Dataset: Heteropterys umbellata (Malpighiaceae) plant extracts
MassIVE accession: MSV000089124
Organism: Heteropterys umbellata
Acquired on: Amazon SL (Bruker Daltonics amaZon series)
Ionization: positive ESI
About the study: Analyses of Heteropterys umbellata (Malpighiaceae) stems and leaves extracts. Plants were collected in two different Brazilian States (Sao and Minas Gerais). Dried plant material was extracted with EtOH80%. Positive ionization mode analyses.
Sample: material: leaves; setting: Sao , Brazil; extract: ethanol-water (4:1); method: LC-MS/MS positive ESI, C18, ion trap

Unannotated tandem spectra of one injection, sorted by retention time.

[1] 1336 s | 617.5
(183.2,409)
(195.9,473)
(203.1,426)
(225.8,466)
(239.8,438)
(267.1,419)
(309.0,999)
(339.0,483)
(345.0,630)
(379.1,435)
(415.3,423)
(425.2,446)
(472.2,344)
(530.2,475)
(557.4,422)
(558.1,395)
(569.2,425)
(581.1,426)

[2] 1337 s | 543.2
(207.1,296)
(223.0,999)
(259.2,305)
(269.1,328)
(295.2,415)
(296.1,355)
(309.0,331)
(323.1,405)
(329.3,371)
(341.0,490)
(353.1,496)
(353.6,325)
(355.0,433)
(457.2,509)
(469.4,451)
(482.6,314)
(524.3,357)
(525.1,444)

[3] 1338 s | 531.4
(156.9,523)
(176.6,195)
(177.1,532)
(187.1,999)
(187.5,123)
(193.3,599)
(232.2,292)
(263.2,308)
(265.2,945)
(283.2,685)
(337.3,269)
(347.2,419)
(425.1,564)
(444.2,173)
(485.3,495)
(496.3,120)
(513.1,208)
(514.3,952)

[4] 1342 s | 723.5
(210.9,422)
(235.1,391)
(255.1,999)
(271.2,461)
(311.1,627)
(313.0,411)
(325.1,635)
(329.1,415)
(371.3,390)
(376.2,397)
(385.2,494)
(415.2,784)
(423.2,629)
(501.4,391)
(522.1,396)
(533.1,395)
(559.3,389)
(649.3,432)

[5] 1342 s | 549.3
(197.0,176)
(271.1,226)
(283.1,274)
(285.2,178)
(309.0,222)
(311.1,221)
(327.1,366)
(359.1,334)
(385.2,194)
(417.1,232)
(461.2,219)
(475.2,580)
(512.4,252)
(513.2,228)
(514.2,223)
(531.3,999)
(531.6,223)
(532.3,193)

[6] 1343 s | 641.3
(197.0,473)
(267.2,464)
(271.1,999)
(287.0,562)
(296.9,656)
(311.1,486)
(319.9,459)
(325.2,831)
(345.1,595)
(351.2,799)
(365.2,839)
(395.3,481)
(417.1,654)
(433.1,444)
(511.3,541)
(611.2,581)
(623.2,723)
(641.4,769)

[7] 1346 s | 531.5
(164.9,224)
(177.1,920)
(187.0,836)
(221.2,594)
(227.8,447)
(231.1,271)
(239.1,719)
(293.2,579)
(381.3,565)
(395.1,638)
(412.1,882)
(435.8,885)
(443.3,999)
(469.2,523)
(487.2,895)
(495.2,717)
(512.1,377)
(513.3,208)

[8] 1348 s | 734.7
(239.1,520)
(251.1,545)
(265.1,627)
(269.1,458)
(294.9,493)
(313.0,584)
(329.2,791)
(367.1,553)
(379.1,468)
(383.2,523)
(415.2,666)
(457.1,566)
(471.2,601)
(473.1,795)
(505.3,454)
(675.4,602)
(685.7,999)
(699.6,488)

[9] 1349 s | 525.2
(223.1,354)
(261.2,259)
(303.1,270)
(307.1,303)
(309.2,261)
(337.2,496)
(355.2,358)
(363.1,672)
(415.0,279)
(426.1,330)
(433.0,426)
(438.1,327)
(439.3,415)
(486.3,310)
(506.4,570)
(507.2,999)
(507.6,296)
(516.9,287)

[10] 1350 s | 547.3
(181.1,689)
(229.1,430)
(251.1,531)
(255.1,592)
(267.2,999)
(267.5,464)
(283.1,464)
(325.1,469)
(327.1,490)
(341.1,470)
(355.2,468)
(385.2,545)
(401.1,437)
(425.3,528)
(459.2,441)
(511.3,412)
(528.1,395)
(529.2,483)

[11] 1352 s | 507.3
(218.9,216)
(249.2,999)
(249.6,133)
(379.2,503)
(379.6,57)
(447.4,131)
(455.3,450)
(455.7,57)
(487.9,380)
(488.3,51)
(507.3,546)
(507.7,68)

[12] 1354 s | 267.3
(138.2,206)
(179.3,999)
(179.7,122)
(195.1,519)
(195.4,47)
(208.9,572)
(209.3,72)

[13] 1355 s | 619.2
(197.0,523)
(223.1,338)
(267.1,509)
(271.1,596)
(281.2,646)
(283.1,999)
(293.1,447)
(311.2,412)
(327.0,544)
(337.1,403)
(340.1,820)
(357.3,542)
(383.2,371)
(414.2,406)
(489.0,326)
(533.2,494)
(543.3,340)
(600.3,433)

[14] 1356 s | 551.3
(183.0,224)
(195.1,252)
(197.1,479)
(211.0,396)
(251.1,204)
(255.1,619)
(271.1,363)
(285.1,264)
(297.2,325)
(329.2,420)
(343.2,301)
(345.2,320)
(347.1,221)
(359.3,255)
(403.2,310)
(419.1,212)
(477.2,999)
(533.2,216)

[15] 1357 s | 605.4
(251.1,906)
(267.2,754)
(271.1,812)
(285.1,617)
(312.1,732)
(313.1,999)
(325.2,630)
(327.2,542)
(341.1,529)
(345.1,738)
(357.1,597)
(383.2,540)
(401.2,658)
(415.1,759)
(429.1,920)
(457.2,552)
(531.2,551)
(533.3,545)

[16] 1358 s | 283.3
(180.7,62)
(223.1,399)
(224.8,999)
(225.2,123)
(248.9,466)

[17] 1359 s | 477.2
(197.1,218)
(251.1,272)
(254.9,130)
(285.1,295)
(295.2,357)
(313.1,278)
(345.2,647)
(345.6,80)
(365.1,112)
(369.3,521)
(369.7,62)
(403.2,248)
(445.2,999)
(445.6,112)

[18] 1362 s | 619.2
(239.0,999)
(255.0,448)
(271.1,393)
(283.0,888)
(297.2,368)
(306.9,337)
(311.1,372)
(339.1,465)
(341.2,439)
(357.1,408)
(413.2,484)
(431.1,803)
(450.3,376)
(455.1,401)
(458.2,355)
(471.2,365)
(553.2,437)
(583.2,551)

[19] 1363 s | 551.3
(195.0,276)
(197.0,473)
(211.1,411)
(213.0,302)
(238.1,293)
(255.1,615)
(269.1,356)
(271.1,725)
(285.1,335)
(325.2,276)
(329.2,347)
(343.2,461)
(359.1,303)
(403.2,427)
(475.3,290)
(477.2,999)
(493.1,275)
(533.3,630)

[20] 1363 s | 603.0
(181.1,760)
(197.0,502)
(211.1,929)
(253.0,566)
(255.1,589)
(267.1,763)
(283.0,696)
(295.2,687)
(309.1,691)
(323.2,999)
(329.1,771)
(341.2,720)
(383.2,629)
(397.1,831)
(441.2,510)
(529.2,685)
(567.3,528)
(569.3,643)

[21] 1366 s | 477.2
(181.0,47)
(211.3,133)
(255.1,353)
(270.3,558)
(271.1,231)
(297.0,42)
(301.2,999)
(301.6,121)
(305.2,167)
(329.0,315)
(329.3,212)
(343.2,86)
(345.1,78)
(445.3,102)

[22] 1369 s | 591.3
(197.1,645)
(237.0,535)
(253.0,528)
(255.1,543)
(292.1,515)
(303.1,552)
(311.2,950)
(327.1,728)
(329.2,999)
(343.3,911)
(353.0,528)
(369.1,819)
(427.2,770)
(431.2,549)
(443.2,540)
(517.2,578)
(557.2,536)
(573.2,810)

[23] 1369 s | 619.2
(193.1,386)
(209.0,733)
(241.9,503)
(251.1,366)
(255.2,731)
(341.3,852)
(357.0,999)
(365.1,499)
(378.3,512)
(380.2,382)
(387.4,441)
(438.2,490)
(459.2,397)
(503.2,406)
(527.3,608)
(543.4,381)
(585.2,581)
(587.2,535)

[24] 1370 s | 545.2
(209.2,407)
(223.1,459)
(237.1,477)
(251.0,524)
(267.2,543)
(283.1,426)
(297.1,726)
(313.1,567)
(325.1,604)
(327.2,492)
(337.2,563)
(353.2,861)
(355.1,443)
(385.1,527)
(397.1,468)
(457.2,516)
(511.2,453)
(526.2,999)

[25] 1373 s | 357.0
(197.1,999)
(197.5,122)
(223.1,393)
(242.9,183)
(282.8,642)
(283.2,122)
(297.3,560)
(297.7,50)
(328.1,680)
(328.5,88)

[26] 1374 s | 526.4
(225.1,350)
(300.8,999)
(301.2,126)
(341.9,167)
(361.7,185)
(439.8,210)
(447.8,270)
(483.2,239)
(508.2,505)
(508.6,65)
(509.2,805)
(509.6,102)

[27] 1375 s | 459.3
(179.0,326)
(181.0,210)
(195.1,246)
(213.1,257)
(230.6,218)
(237.1,351)
(251.1,292)
(255.1,236)
(271.0,459)
(295.0,216)
(299.1,262)
(311.1,999)
(311.5,214)
(327.0,225)
(329.1,606)
(385.2,506)
(399.0,246)
(441.2,210)

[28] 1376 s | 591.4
(195.1,715)
(235.0,738)
(237.1,547)
(255.1,964)
(265.1,789)
(283.0,486)
(295.1,454)
(304.1,453)
(329.1,999)
(341.1,519)
(341.9,503)
(369.2,758)
(385.1,476)
(443.1,887)
(517.3,841)
(532.1,459)
(537.2,480)
(555.3,452)

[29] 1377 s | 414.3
(167.1,356)
(195.1,471)
(209.0,999)
(211.0,702)
(217.1,321)
(223.1,756)
(266.1,332)
(283.1,468)
(321.1,294)
(323.1,471)
(325.1,326)
(339.1,537)
(341.0,286)
(353.1,399)
(355.1,438)
(367.2,293)
(395.2,698)
(397.1,548)

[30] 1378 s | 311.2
(123.3,121)
(179.2,999)
(179.6,114)
(219.1,333)
(294.9,870)
(295.4,108)

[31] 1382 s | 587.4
(179.1,388)
(181.1,351)
(191.0,757)
(251.0,927)
(281.0,493)
(283.1,616)
(295.1,999)
(315.1,561)
(325.0,581)
(351.2,364)
(370.9,515)
(397.1,373)
(399.2,418)
(401.2,336)
(408.0,516)
(553.1,350)
(568.3,573)
(569.4,398)

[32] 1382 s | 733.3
(247.1,410)
(258.9,360)
(327.2,454)
(339.1,618)
(357.1,511)
(366.1,466)
(367.2,471)
(387.1,441)
(399.2,999)
(427.2,437)
(435.1,387)
(443.2,392)
(459.2,678)
(473.3,490)
(513.3,764)
(519.2,448)
(600.4,362)
(663.2,385)

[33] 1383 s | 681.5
(197.1,287)
(269.1,455)
(285.1,362)
(293.1,291)
(327.1,488)
(345.1,321)
(360.9,445)
(379.0,298)
(385.2,304)
(442.2,303)
(468.3,275)
(475.1,329)
(532.2,300)
(533.2,404)
(549.3,329)
(593.3,305)
(663.5,999)
(663.8,284)

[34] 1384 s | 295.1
(139.0,53)
(207.8,999)
(208.2,120)
(209.9,235)

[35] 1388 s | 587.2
(193.1,505)
(223.1,544)
(251.1,726)
(267.0,519)
(296.1,460)
(307.2,438)
(310.2,441)
(311.0,433)
(313.0,423)
(324.1,426)
(325.1,614)
(381.1,999)
(399.2,536)
(459.2,465)
(513.2,631)
(532.6,487)
(550.0,477)
(551.1,500)

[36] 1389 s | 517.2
(179.0,558)
(197.0,854)
(209.0,380)
(239.1,557)
(253.0,436)
(255.1,481)
(297.1,614)
(311.1,999)
(327.1,531)
(353.2,363)
(355.1,386)
(357.1,605)
(363.3,385)
(369.1,891)
(431.1,422)
(443.1,740)
(498.2,392)
(499.2,440)

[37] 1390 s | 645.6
(209.0,391)
(271.1,368)
(283.1,754)
(295.0,999)
(307.1,389)
(325.2,458)
(339.1,695)
(349.4,387)
(365.2,614)
(367.1,497)
(385.2,895)
(413.1,465)
(467.3,376)
(499.6,549)
(500.3,367)
(571.3,832)
(590.7,746)
(626.4,695)

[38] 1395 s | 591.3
(181.1,475)
(197.2,285)
(235.1,326)
(237.1,999)
(242.9,335)
(255.0,736)
(274.9,303)
(289.3,295)
(311.1,591)
(385.1,349)
(399.2,292)
(401.0,303)
(403.1,306)
(427.1,358)
(444.1,388)
(517.2,464)
(555.3,330)
(557.2,305)

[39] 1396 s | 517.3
(177.2,325)
(179.1,436)
(181.0,380)
(197.1,363)
(251.0,388)
(253.2,354)
(255.1,999)
(267.2,332)
(285.1,323)
(297.2,371)
(311.1,866)
(329.1,322)
(357.2,385)
(411.0,314)
(443.2,756)
(481.2,559)
(498.2,325)
(499.2,529)

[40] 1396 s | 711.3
(293.2,828)
(301.2,844)
(329.2,464)
(343.1,956)
(347.1,498)
(357.1,999)
(359.2,730)
(381.2,536)
(401.2,606)
(415.3,490)
(477.2,495)
(481.3,548)
(519.2,534)
(606.2,686)
(625.3,502)
(634.1,571)
(692.4,602)
(701.4,437)

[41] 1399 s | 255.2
(123.1,570)
(123.7,407)
(124.0,48)
(125.2,314)
(180.9,999)
(181.3,127)
(237.1,130)

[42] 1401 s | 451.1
(139.2,637)
(165.2,411)
(194.9,417)
(213.0,410)
(223.1,550)
(265.1,382)
(270.9,458)
(276.9,683)
(329.0,701)
(333.1,445)
(333.5,363)
(397.2,481)
(399.2,601)
(414.5,490)
(415.1,659)
(419.1,408)
(433.2,697)
(451.1,999)

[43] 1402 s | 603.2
(207.7,390)
(209.0,531)
(251.0,446)
(255.1,529)
(271.1,403)
(279.0,361)
(295.1,839)
(309.1,732)
(340.2,811)
(341.1,452)
(355.2,380)
(357.1,536)
(455.2,999)
(527.1,516)
(533.2,471)
(545.4,383)
(571.3,441)
(585.2,532)

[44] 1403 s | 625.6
(197.1,430)
(255.1,577)
(267.1,420)
(268.2,359)
(269.2,349)
(271.2,366)
(307.0,276)
(329.2,346)
(343.1,538)
(345.1,380)
(348.1,319)
(349.2,301)
(417.2,286)
(419.2,286)
(477.2,489)
(550.3,323)
(551.2,999)
(566.2,525)

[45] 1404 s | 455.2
(237.1,999)
(237.5,115)
(339.2,196)
(355.8,392)
(356.2,44)
(397.2,212)

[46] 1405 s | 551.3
(152.9,886)
(167.1,333)
(208.9,399)
(210.9,767)
(255.2,613)
(284.9,178)
(309.1,117)
(329.1,704)
(345.1,898)
(359.1,543)
(403.3,706)
(419.2,135)
(423.1,327)
(436.1,424)
(477.3,448)
(518.3,999)
(518.7,121)
(533.2,250)

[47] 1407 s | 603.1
(183.3,404)
(195.1,567)
(239.2,446)
(255.1,999)
(281.1,394)
(283.0,448)
(329.1,581)
(381.1,360)
(397.1,417)
(399.1,802)
(415.0,431)
(420.2,531)
(443.2,375)
(472.1,351)
(515.2,831)
(529.2,366)
(571.2,370)
(584.2,563)

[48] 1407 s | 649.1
(197.1,349)
(239.2,685)
(249.1,408)
(282.9,427)
(295.1,893)
(301.2,372)
(306.9,372)
(325.3,999)
(343.1,768)
(345.1,512)
(368.0,388)
(387.2,646)
(444.2,447)
(489.2,667)
(518.2,619)
(551.4,459)
(564.8,549)
(630.4,535)

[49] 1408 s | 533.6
(197.0,292)
(211.1,358)
(237.0,603)
(239.0,263)
(253.0,284)
(255.0,713)
(269.1,443)
(271.1,999)
(281.1,280)
(311.2,337)
(326.1,279)
(327.1,312)
(356.2,279)
(403.2,804)
(403.6,265)
(459.2,354)
(497.3,279)
(515.2,585)

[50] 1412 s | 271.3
(123.3,61)
(137.1,999)
(137.5,120)
(196.9,535)
(197.3,70)
(199.1,595)
(199.4,51)
(237.2,320)

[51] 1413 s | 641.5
(235.1,649)
(242.0,414)
(271.0,990)
(277.2,386)
(299.1,489)
(343.1,442)
(345.1,564)
(348.3,467)
(359.2,427)
(418.1,390)
(431.1,384)
(433.3,415)
(435.3,519)
(553.2,670)
(567.2,801)
(605.2,392)
(623.3,445)
(641.4,999)

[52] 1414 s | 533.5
(197.0,745)
(251.1,415)
(254.0,392)
(255.1,841)
(264.9,609)
(269.0,806)
(271.0,845)
(309.1,590)
(311.1,564)
(329.2,701)
(345.1,802)
(385.2,582)
(399.2,442)
(403.1,536)
(413.2,424)
(459.2,999)
(499.3,575)
(515.3,438)

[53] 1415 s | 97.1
(90.0,999)

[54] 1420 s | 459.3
(137.1,251)
(197.1,988)
(225.9,237)
(237.1,281)
(239.0,393)
(251.0,303)
(253.1,326)
(269.2,255)
(271.0,269)
(281.1,280)
(283.1,369)
(297.1,243)
(311.1,373)
(329.1,230)
(355.1,230)
(385.2,999)
(401.2,287)
(441.2,634)

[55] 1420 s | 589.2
(181.1,689)
(197.1,970)
(209.9,460)
(237.1,600)
(251.0,619)
(311.1,792)
(313.1,472)
(325.1,783)
(327.2,778)
(335.2,516)
(339.3,448)
(343.2,511)
(397.2,838)
(403.2,456)
(441.1,457)
(515.2,999)
(517.1,696)
(571.2,472)

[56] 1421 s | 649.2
(237.1,417)
(239.0,642)
(253.1,756)
(283.1,491)
(285.0,666)
(295.1,470)
(323.3,444)
(327.1,419)
(329.2,532)
(415.2,852)
(427.2,723)
(431.1,999)
(441.1,783)
(489.2,622)
(575.2,669)
(613.4,473)
(614.3,446)
(631.3,521)

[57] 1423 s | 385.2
(123.2,561)
(123.6,56)
(155.2,144)
(179.1,412)
(237.0,196)
(253.1,422)
(255.1,137)
(311.1,999)
(311.5,96)
(362.9,393)

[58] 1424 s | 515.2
(236.9,65)
(244.9,65)
(246.9,54)
(263.1,82)
(271.1,207)
(381.2,398)
(381.6,48)
(383.1,763)
(383.5,82)
(441.3,999)
(441.7,100)

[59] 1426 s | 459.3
(181.1,288)
(196.1,277)
(197.0,465)
(211.1,307)
(225.1,282)
(237.1,693)
(251.1,262)
(253.1,325)
(255.1,418)
(269.1,284)
(311.2,571)
(325.0,367)
(329.2,457)
(371.2,307)
(373.1,239)
(385.2,999)
(423.2,236)
(441.2,912)

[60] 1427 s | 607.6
(197.0,300)
(251.1,343)
(271.1,999)
(285.1,809)
(325.1,343)
(329.2,395)
(345.2,734)
(346.2,341)
(375.2,347)
(385.2,347)
(387.1,349)
(399.1,440)
(400.1,336)
(419.1,313)
(459.2,438)
(477.1,420)
(533.2,359)
(589.3,556)

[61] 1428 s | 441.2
(200.9,498)
(209.1,602)
(229.3,364)
(243.1,470)
(249.1,503)
(251.1,402)
(279.2,351)
(311.1,408)
(323.1,366)
(325.2,449)
(355.1,403)
(367.1,999)
(381.1,624)
(389.2,434)
(405.1,357)
(407.2,387)
(423.2,417)
(431.2,388)

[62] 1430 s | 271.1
(123.3,286)
(137.1,345)
(182.0,999)
(182.4,112)
(197.0,885)
(197.4,85)
(209.1,199)
(213.2,332)
(222.1,134)
(239.1,196)

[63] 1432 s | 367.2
(123.3,241)
(149.2,327)
(149.6,40)
(205.2,605)
(205.6,66)
(220.9,275)
(250.1,604)
(250.5,66)
(293.1,999)
(293.5,118)

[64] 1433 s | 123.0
(95.5,12)
(95.9,1)
(123.2,999)

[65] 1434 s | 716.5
(211.0,486)
(237.0,695)
(271.1,999)
(285.1,768)
(291.2,564)
(293.1,517)
(295.1,530)
(307.1,721)
(359.1,485)
(361.3,476)
(383.1,550)
(399.2,664)
(439.1,474)
(599.1,551)
(612.2,497)
(641.2,717)
(642.3,528)
(683.3,566)

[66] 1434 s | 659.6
(227.9,547)
(236.9,544)
(251.0,777)
(311.1,893)
(321.1,542)
(337.1,999)
(339.3,597)
(351.1,607)
(354.2,797)
(369.2,704)
(427.1,666)
(443.1,651)
(455.1,483)
(467.1,519)
(484.3,713)
(503.2,607)
(525.6,535)
(640.4,603)

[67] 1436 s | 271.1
(123.2,424)
(196.9,510)
(197.3,49)
(237.1,999)
(237.5,121)

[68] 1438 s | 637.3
(192.9,147)
(209.0,182)
(223.1,145)
(237.0,154)
(283.1,145)
(302.4,170)
(322.2,171)
(329.1,192)
(343.0,213)
(357.2,158)
(397.1,155)
(415.1,324)
(417.2,142)
(547.3,137)
(601.3,179)
(618.3,143)
(619.4,999)
(619.8,138)

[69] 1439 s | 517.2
(197.0,654)
(211.0,735)
(239.2,414)
(251.0,499)
(255.0,991)
(269.1,858)
(271.1,737)
(283.0,832)
(297.2,546)
(309.1,533)
(311.1,705)
(329.1,999)
(329.5,402)
(369.1,760)
(387.3,404)
(443.2,911)
(498.3,442)
(499.3,388)

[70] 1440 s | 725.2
(226.1,459)
(243.0,420)
(247.2,428)
(265.0,846)
(345.1,762)
(355.2,573)
(387.2,455)
(403.2,882)
(417.3,481)
(419.1,549)
(431.3,505)
(443.2,561)
(475.1,806)
(503.4,611)
(609.2,694)
(621.3,477)
(637.1,679)
(707.4,999)

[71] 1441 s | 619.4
(230.9,321)
(249.3,538)
(249.7,66)
(263.1,500)
(263.5,57)
(265.1,328)
(337.1,273)
(386.9,272)
(469.2,349)
(476.7,184)
(487.2,999)
(487.6,117)
(531.2,500)
(531.5,42)
(619.7,367)

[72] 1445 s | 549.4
(181.1,455)
(195.1,464)
(197.0,530)
(211.0,661)
(253.0,442)
(267.1,367)
(301.1,392)
(311.0,368)
(325.3,355)
(329.2,422)
(341.1,437)
(343.1,382)
(384.2,653)
(401.2,734)
(465.3,375)
(475.2,929)
(531.4,999)
(532.4,647)

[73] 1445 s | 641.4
(197.0,390)
(211.0,456)
(255.1,412)
(270.1,358)
(271.0,567)
(277.1,286)
(285.1,414)
(288.8,371)
(321.1,401)
(345.1,663)
(363.2,338)
(379.1,294)
(381.2,712)
(443.1,322)
(493.2,702)
(567.3,999)
(567.6,323)
(622.7,360)

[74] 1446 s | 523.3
(181.0,394)
(195.0,519)
(223.2,443)
(265.0,559)
(300.1,486)
(319.3,380)
(347.3,522)
(349.2,521)
(351.2,548)
(403.3,463)
(409.0,420)
(421.0,404)
(435.1,480)
(437.1,409)
(465.3,428)
(469.9,500)
(487.2,999)
(505.1,823)
